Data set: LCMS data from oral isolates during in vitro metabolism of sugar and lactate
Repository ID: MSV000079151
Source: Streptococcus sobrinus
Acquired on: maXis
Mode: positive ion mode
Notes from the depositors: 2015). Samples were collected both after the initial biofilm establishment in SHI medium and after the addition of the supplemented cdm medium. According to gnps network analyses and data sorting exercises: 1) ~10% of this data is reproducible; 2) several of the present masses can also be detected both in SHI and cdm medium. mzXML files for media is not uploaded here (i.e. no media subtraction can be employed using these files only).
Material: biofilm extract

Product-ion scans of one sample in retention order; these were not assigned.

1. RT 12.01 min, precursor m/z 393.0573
116.049 126
162.036 149
172.115 231
173.116 92
184.071 108
186.077 112
188.964 130
204.088 128
206.086 146
228.139 101
229.069 124
248.069 98
251.144 103
255.121 117
264.261 114
326.222 92
327.220 133
350.302 1000
351.305 311
352.318 135
353.276 96
393.058 277

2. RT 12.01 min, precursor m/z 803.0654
116.052 222
146.980 20
172.116 856
173.116 85
174.108 38
184.073 49
236.037 21
350.306 36
351.312 31
432.995 1000
433.999 323
434.994 402
435.998 98
436.993 35
471.103 162
472.104 52
473.102 78
474.103 53
477.333 30
639.068 20
800.628 21

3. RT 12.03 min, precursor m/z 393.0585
116.053 199
128.146 29
148.026 29
149.033 61
152.137 35
172.115 1000
173.119 99
174.108 35
174.171 30
177.168 32
188.969 86
204.087 103
241.001 29
275.064 30
301.222 30
325.229 41
350.302 80
353.235 29
360.022 33
371.751 30
390.740 29
393.055 643

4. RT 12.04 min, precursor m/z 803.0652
116.053 207
118.047 25
172.116 722
173.119 50
174.109 21
184.074 105
286.045 26
431.169 21
432.995 1000
433.998 213
434.992 486
435.994 115
436.990 58
471.104 203
471.202 20
472.105 71
473.101 97
799.664 25

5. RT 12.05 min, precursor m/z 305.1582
145.106 78
165.126 46
202.873 84
221.154 118
222.191 74
227.061 84
229.184 59
247.210 47
264.115 115
269.230 71
283.127 86
289.259 130
303.236 86
303.270 30
305.155 1000

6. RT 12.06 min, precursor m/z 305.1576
149.137 65
172.890 80
188.113 77
191.139 70
224.887 60
240.208 74
243.119 52
245.096 60
287.244 151
291.211 70
301.260 46
302.772 36
303.135 57
305.158 1000

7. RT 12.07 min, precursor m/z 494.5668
230.251 92
242.277 73
256.116 61
270.315 69
278.212 59
288.916 54
291.197 81
292.305 67
339.883 60
348.151 57
351.319 72
392.279 59
400.971 73
405.768 70
421.198 60
428.388 73
447.845 63
462.300 89
474.233 61
477.133 60
487.922 63
494.563 1000

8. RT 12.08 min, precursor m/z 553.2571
149.130 83
184.071 101
192.935 99
220.947 101
226.951 98
246.866 136
270.977 105
316.067 82
340.012 87
371.249 82
382.114 74
383.102 87
422.850 117
471.166 87
491.313 87
496.328 80
507.511 78
550.308 94
550.628 83
551.399 131
551.614 108
553.252 1000

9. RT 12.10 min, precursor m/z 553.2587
223.150 55
236.157 52
252.265 69
264.261 57
289.908 51
310.305 62
327.221 57
340.941 60
361.296 54
370.754 57
391.216 58
414.893 52
419.184 96
453.167 73
494.313 60
508.722 59
548.636 67
550.334 56
550.625 85
551.344 60
551.399 52
553.254 1000

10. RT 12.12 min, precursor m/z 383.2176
116.052 229
117.054 26
118.050 33
122.938 28
156.137 26
161.965 28
167.992 44
172.116 1000
173.120 143
173.149 33
174.112 89
196.916 29
214.119 31
322.150 36
327.242 38
338.209 31
343.227 36
359.313 29
361.236 30
363.236 33
381.424 26
383.214 971

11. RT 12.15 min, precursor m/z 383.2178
116.053 335
145.013 30
156.140 41
157.141 29
161.024 41
171.826 31
172.030 35
172.115 1000
172.196 31
173.119 114
174.111 67
203.912 30
220.944 44
241.116 38
305.250 45
323.942 43
325.208 29
342.232 35
343.197 29
360.763 32
381.315 37
383.216 788

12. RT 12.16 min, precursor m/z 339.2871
128.108 102
174.046 53
261.875 56
279.742 41
298.211 54
299.198 110
299.302 85
303.302 85
321.225 59
325.143 70
331.189 114
336.250 42
337.218 88
337.265 371
339.287 1000

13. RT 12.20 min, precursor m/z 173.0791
124.070 143
125.054 116
135.105 97
146.081 161
159.085 83
173.078 1000

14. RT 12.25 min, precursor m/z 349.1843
164.983 103
174.124 108
211.165 61
264.199 108
303.683 64
306.858 55
308.205 171
308.237 57
309.215 101
310.750 103
311.235 160
327.116 57
327.231 83
334.318 83
337.152 59
347.183 92
347.261 198
347.287 226
349.182 1000

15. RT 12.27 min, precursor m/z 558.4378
102.099 75
121.010 69
136.990 77
157.123 79
172.111 89
200.950 68
221.097 71
255.951 73
256.263 896
257.263 311
273.249 71
298.252 76
300.304 79
321.200 71
323.236 107
384.760 84
425.345 93
442.349 73
489.880 67
537.514 73
556.357 67
558.430 1000

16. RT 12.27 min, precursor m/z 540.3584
150.128 67
156.139 68
163.150 70
184.893 69
257.261 65
282.270 93
285.059 54
299.308 60
311.291 146
312.294 110
319.185 56
338.161 68
369.272 61
374.919 57
397.369 56
478.329 55
495.340 56
497.309 56
537.334 58
537.380 54
538.326 55
540.352 1000

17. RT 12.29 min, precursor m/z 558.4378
102.093 94
121.017 83
173.081 102
212.231 69
221.154 83
221.933 85
254.247 85
256.261 1000
257.264 269
258.273 145
276.161 118
287.156 77
298.930 68
310.309 83
354.845 80
375.290 71
390.905 72
402.268 72
427.330 77
524.267 71
555.458 68
558.433 934

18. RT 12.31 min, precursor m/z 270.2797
116.051 76
120.088 70
121.028 73
121.104 64
133.102 59
144.089 69
145.103 50
147.117 50
156.969 63
159.119 57
161.135 82
172.129 57
184.888 100
186.129 68
201.161 61
213.166 70
217.191 42
229.187 53
270.279 1000

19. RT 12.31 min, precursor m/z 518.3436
123.081 99
144.077 97
172.116 94
184.041 65
200.955 112
202.100 88
215.122 70
218.089 70
249.198 102
283.274 100
301.216 70
353.228 67
378.330 73
427.326 71
446.132 68
459.289 67
475.325 123
475.409 64
477.277 71
515.391 97
516.395 124
518.341 1000

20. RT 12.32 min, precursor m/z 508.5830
123.119 192
132.986 158
169.987 127
188.100 130
200.944 166
218.913 124
222.022 141
256.298 124
260.152 161
295.188 124
304.096 127
304.912 132
305.090 127
395.804 127
427.158 169
459.988 169
465.309 138
467.247 135
489.401 132
505.585 132
506.289 245
508.579 1000

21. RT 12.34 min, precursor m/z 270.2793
107.085 65
109.102 56
119.087 32
121.100 65
145.104 65
149.130 45
151.147 56
166.076 58
173.130 52
175.150 50
189.163 89
193.194 51
195.100 37
199.154 43
209.140 78
215.178 87
217.212 42
229.211 55
230.212 60
268.255 32
270.277 1000

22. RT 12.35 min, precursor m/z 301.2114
112.074 55
146.965 71
150.145 59
167.145 68
201.128 60
211.122 68
239.225 66
240.240 141
241.239 75
242.170 58
257.244 149
257.715 50
258.250 472
259.209 44
259.263 48
275.259 78
276.271 56
283.284 62
287.153 63
299.148 81
299.203 71
301.211 1000

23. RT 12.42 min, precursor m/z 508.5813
128.990 116
147.117 88
150.123 130
158.965 106
195.019 104
199.117 118
223.964 96
270.322 122
274.078 96
281.218 116
306.021 120
310.691 106
311.224 102
316.131 96
326.749 92
399.216 128
403.350 100
441.132 108
441.403 142
449.810 118
493.322 90
508.581 1000

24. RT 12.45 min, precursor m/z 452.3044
121.106 235
158.962 190
160.020 235
184.068 179
184.887 213
241.159 228
251.235 216
252.148 276
256.187 175
264.277 175
264.950 224
311.207 216
325.222 213
391.346 183
410.298 175
426.319 179
432.319 246
435.311 235
450.235 220
450.320 175
450.417 198
452.308 1000

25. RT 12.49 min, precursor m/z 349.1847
118.051 111
149.021 57
182.982 81
216.180 65
223.102 54
271.249 74
291.921 43
311.234 295
323.158 85
329.247 55
331.288 84
347.231 101
347.283 48
349.183 1000

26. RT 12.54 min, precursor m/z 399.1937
112.120 74
116.051 397
135.006 77
137.130 73
143.023 68
166.058 73
172.115 1000
173.122 81
174.116 68
175.111 65
184.071 131
185.074 76
218.160 69
224.174 100
264.266 160
265.277 72
291.238 72
343.308 82
348.003 67
352.932 83
378.005 72
399.193 266

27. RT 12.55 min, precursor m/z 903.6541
116.056 60
172.114 204
321.239 85
358.306 62
399.185 126
415.179 63
417.196 64
463.341 83
522.594 1000
523.599 806
524.076 82
524.602 211
524.663 60
652.596 165
654.601 58
776.589 77
832.073 65
834.646 60
835.661 149
839.673 60
901.396 63
903.643 173

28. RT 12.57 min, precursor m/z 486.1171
107.968 129
119.050 123
124.112 202
140.141 237
142.068 132
148.027 143
156.087 235
168.000 136
172.115 294
184.118 134
222.036 125
246.032 134
257.111 274
263.065 261
287.152 241
319.131 1000
320.139 441
399.190 197
446.307 143
483.383 143
484.473 138
486.116 252

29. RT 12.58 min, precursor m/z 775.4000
116.052 201
124.996 27
172.115 666
173.117 107
184.073 80
399.192 1000
400.193 234
401.186 92
402.193 52
494.568 25
772.614 29
773.593 34

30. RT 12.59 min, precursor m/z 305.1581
122.083 42
128.142 28
147.119 51
159.083 42
187.146 37
191.996 34
197.181 51
203.185 42
204.084 41
206.080 21
263.233 26
263.869 29
267.206 28
287.244 21
300.294 33
303.014 46
303.149 29
305.157 1000
